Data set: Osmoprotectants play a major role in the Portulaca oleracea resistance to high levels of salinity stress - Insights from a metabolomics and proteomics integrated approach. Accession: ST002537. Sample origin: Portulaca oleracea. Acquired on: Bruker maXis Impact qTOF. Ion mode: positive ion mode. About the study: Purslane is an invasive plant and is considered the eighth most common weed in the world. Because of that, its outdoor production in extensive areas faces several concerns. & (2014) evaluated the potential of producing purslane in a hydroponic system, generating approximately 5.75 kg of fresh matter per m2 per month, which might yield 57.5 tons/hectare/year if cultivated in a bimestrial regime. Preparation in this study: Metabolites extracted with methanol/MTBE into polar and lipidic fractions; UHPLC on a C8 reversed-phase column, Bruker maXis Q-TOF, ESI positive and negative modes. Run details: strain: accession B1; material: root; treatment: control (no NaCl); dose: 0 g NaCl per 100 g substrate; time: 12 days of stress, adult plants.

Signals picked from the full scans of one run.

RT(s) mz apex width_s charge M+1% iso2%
4 399.3 2.7e3 2 - - -
5 301.1 4.4e4 3 1 19 -
5 469.3 1.3e4 2 1 31 -
5 368.4 1.2e4 2 1 37 -
5 284.3 8.6e3 2 1 29 -
5 441.3 7.8e3 2 1 25 25
5 329.2 7.7e3 2 1 29 -
5 550.6 7.7e3 2 1 41 -
5 353.3 6.3e3 2 - - -
5 522.6 5.1e3 2 1 46 -
5 271.2 4.4e3 2 - - -
5 690.2 4.0e3 2 - - -
5 393.3 3.7e3 2 - - -
5 691.2 2.9e3 2 - - -
5 537.3 2.8e3 2 - - -
5 763.2 2.6e3 2 - - -
5 305.2 2.6e3 2 - - -
5 355.3 2.5e3 2 - - -
5 159.0 1.1e5 3 1 3 -
5 413.3 2.3e4 2 1 26 -
5 199.1 1.8e4 4 1 13 -
5 315.2 6.3e3 2 - - -
5 360.3 5.8e3 2 1 25 -
5 178.1 4.4e3 2 - - -
5 261.1 4.1e3 2 - - -
5 217.1 4.0e3 2 - - -
5 339.2 3.7e3 2 - - -
5 493.3 3.2e3 2 - - -
5 325.2 2.9e3 2 - - -
5 591.5 2.9e3 2 - - -
5 531.4 2.3e3 2 - - -
5 838.8 8.0e4 4 1 14 -
5 294.9 4.5e4 3 1 5 -
5 839.3 9.4e3 3 - - -
5 873.3 8.5e3 3 - - -
5 737.4 5.6e3 3 - - -
5 668.9 4.3e3 3 - - -
5 703.4 2.8e3 3 - - -
6 227.0 8.1e5 3 1 3 1
6 362.9 2.6e5 3 1 5 2
6 430.9 2.6e5 4 1 6 2
6 91.0 1.3e5 3 1 1 -
6 702.9 1.1e5 4 1 10 4
6 566.9 1.0e5 4 1 10 4
6 498.9 9.4e4 4 1 9 3
6 770.9 8.7e4 4 1 13 5
6 634.9 8.1e4 4 1 10 5
6 906.8 6.0e4 3 1 16 6
6 940.8 2.8e4 3 1 18 -
6 736.9 2.2e4 3 1 13 -
6 771.4 8.0e3 3 - - -
6 805.3 7.9e3 3 - - -
6 242.9 6.0e3 3 - - -
6 997.8 5.3e3 3 1 28 -
6 952.5 4.4e3 3 - - -
6 975.1 4.3e3 3 - - -
6 861.5 3.4e3 3 - - -
6 907.2 3.2e3 3 - - -
6 975.5 3.0e3 3 - - -
6 974.8 4.5e4 3 1 16 -
6 804.8 3.3e4 3 1 14 8
6 872.8 3.0e4 3 1 17 8
6 907.3 1.0e4 3 - - -
6 941.3 8.9e3 3 - - -
6 975.3 8.5e3 3 - - -
6 997.5 8.1e3 3 1 17 -
6 952.1 8.0e3 3 1 15 -
6 929.5 7.6e3 3 - - -
6 884.2 4.9e3 3 - - -
6 929.8 3.5e3 3 1 42 -
6 952.8 3.4e3 3 - - -
6 998.1 2.9e3 3 - - -
7 157.1 2.6e4 4 1 9 -
7 271.0 4.1e3 4 - - -
7 840.8 3.8e3 4 - - -
7 81.0 1.3e4 4 - - -
7 140.1 7.8e3 5 - - -
12 149.0 2.4e3 36 - - -
13 118.1 6.1e3 36 - - -
40 84.1 3.9e3 34 - - -
41 160.0 2.6e3 2 - - -
43 88.0 8.1e3 1 - - -
43 97.0 8.6e3 1 - - -
43 89.0 5.2e3 1 - - -
43 165.1 8.5e3 2 - - -
43 108.1 6.6e3 1 - - -
43 186.0 3.4e3 3 - - -
43 190.1 2.9e3 2 - - -
44 98.0 2.4e3 2 - - -
44 80.0 1.4e4 4 - - -
44 259.0 1.2e4 3 - - -
44 241.0 5.6e3 3 - - -
44 243.0 3.4e3 2 - - -
44 105.0 3.2e3 4 - - -
44 96.5 2.7e3 5 - - -
44 167.1 2.4e3 3 - - -
44 127.0 7.6e4 3 - - -
44 88.0 3.5e4 3 - - -
44 187.1 3.2e4 3 - - -
44 79.5 3.2e4 3 - - -
